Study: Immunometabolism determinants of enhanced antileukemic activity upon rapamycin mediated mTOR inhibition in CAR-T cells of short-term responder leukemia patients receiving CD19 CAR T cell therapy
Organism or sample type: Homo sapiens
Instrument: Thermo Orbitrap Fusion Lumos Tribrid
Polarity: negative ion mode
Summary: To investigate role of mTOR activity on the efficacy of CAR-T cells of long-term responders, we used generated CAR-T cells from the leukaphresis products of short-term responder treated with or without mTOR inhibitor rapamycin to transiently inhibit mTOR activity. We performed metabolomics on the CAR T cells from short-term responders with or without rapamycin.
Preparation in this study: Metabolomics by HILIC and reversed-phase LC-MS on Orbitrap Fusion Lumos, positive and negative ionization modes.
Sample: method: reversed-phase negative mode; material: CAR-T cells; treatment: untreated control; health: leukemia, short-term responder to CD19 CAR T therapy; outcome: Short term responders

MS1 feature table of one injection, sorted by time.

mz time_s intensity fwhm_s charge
417.929 104 1.1e5 3 -
307.059 105 5.3e5 4 1
337.988 105 5.2e5 4 1
329.041 105 1.8e5 4 -
328.993 105 1.6e5 4 -
276.983 105 1.4e5 7 -
356.945 105 1.1e5 8 -
403.892 105 9.5e4 8 -
564.090 105 8.4e4 6 -
580.085 105 7.9e4 4 -
436.909 105 7.6e4 7 -
427.958 105 7.1e4 4 -
274.986 105 4.4e5 7 -
239.943 105 2.3e5 7 -
367.915 105 1.4e5 7 -
284.941 105 1.1e5 7 -
542.108 105 1.1e5 5 -
607.932 105 7.7e4 6 -
319.910 106 6.3e5 6 1
315.004 106 6.2e5 7 1
316.952 106 5.8e5 8 1
349.989 106 5.3e5 4 1
457.043 106 3.5e5 6 1
336.986 106 3.3e5 7 -
176.028 106 2.5e5 6 -
355.887 106 2.3e5 6 -
357.884 106 2.2e5 6 -
132.038 106 1.8e5 6 -
103.920 106 1.6e5 9 -
135.895 106 1.5e5 7 -
281.938 106 1.3e5 6 -
414.930 106 1.3e5 6 -
124.891 106 9.6e4 11 -
464.984 106 8.9e4 5 -
558.103 106 8.5e4 6 -
241.940 106 8.0e4 7 -
307.023 106 7.9e4 7 -
351.921 106 7.4e4 7 -
555.020 106 7.2e4 7 -
359.881 106 7.1e4 5 -
345.934 107 5.7e5 7 1
112.015 107 5.2e5 6 -
487.973 107 4.7e5 6 1
177.034 107 4.3e5 6 -
435.014 107 3.7e5 5 1
662.043 107 3.7e5 4 1
563.967 107 3.4e5 5 1
631.114 107 3.0e5 4 1
496.920 107 2.9e5 5 -
684.025 107 2.9e5 4 1
291.967 107 2.9e5 7 -
442.014 107 2.9e5 4 -
412.073 107 2.9e5 5 -
122.894 107 2.5e5 11 -
533.038 107 2.5e5 6 1
541.986 107 2.4e5 4 1
151.055 107 2.3e5 6 -
513.004 107 2.0e5 5 1
456.996 107 2.0e5 5 -
585.950 107 2.0e5 6 1
196.044 107 1.7e5 6 -
468.999 107 1.6e5 6 -
543.934 107 1.6e5 5 1
189.980 107 1.5e5 5 -
532.897 107 1.5e5 5 1
594.898 107 1.4e5 4 -
534.987 107 1.3e5 6 -
151.964 107 1.2e5 7 -
640.061 107 1.2e5 4 -
400.019 107 1.1e5 4 -
286.941 107 1.1e5 7 -
277.967 107 1.1e5 6 -
706.007 107 1.1e5 4 -
463.996 107 1.1e5 5 -
133.045 107 1.1e5 6 -
565.916 107 1.0e5 6 1
383.858 107 1.0e5 7 -
159.977 107 1.0e5 7 -
271.954 107 9.8e4 7 -
292.013 107 9.3e4 4 -
429.054 107 8.7e4 4 -
422.002 107 8.5e4 4 -
426.023 107 7.8e4 27 -
714.955 107 7.8e4 4 1
451.036 107 7.7e4 5 -
288.938 107 7.7e4 7 -
207.954 107 7.6e4 4 -
587.898 107 7.6e4 6 -
204.974 107 7.4e4 7 -
499.929 107 7.1e4 6 -
217.027 107 6.2e5 7 1
203.966 107 4.6e5 6 -
263.032 107 4.3e5 7 1
409.054 107 3.8e5 5 1
439.984 107 3.1e5 4 1
247.956 107 2.4e5 6 -
456.009 107 2.4e5 4 -
443.003 107 2.4e5 5 -
111.009 107 2.2e5 6 -
447.017 107 2.1e5 5 -
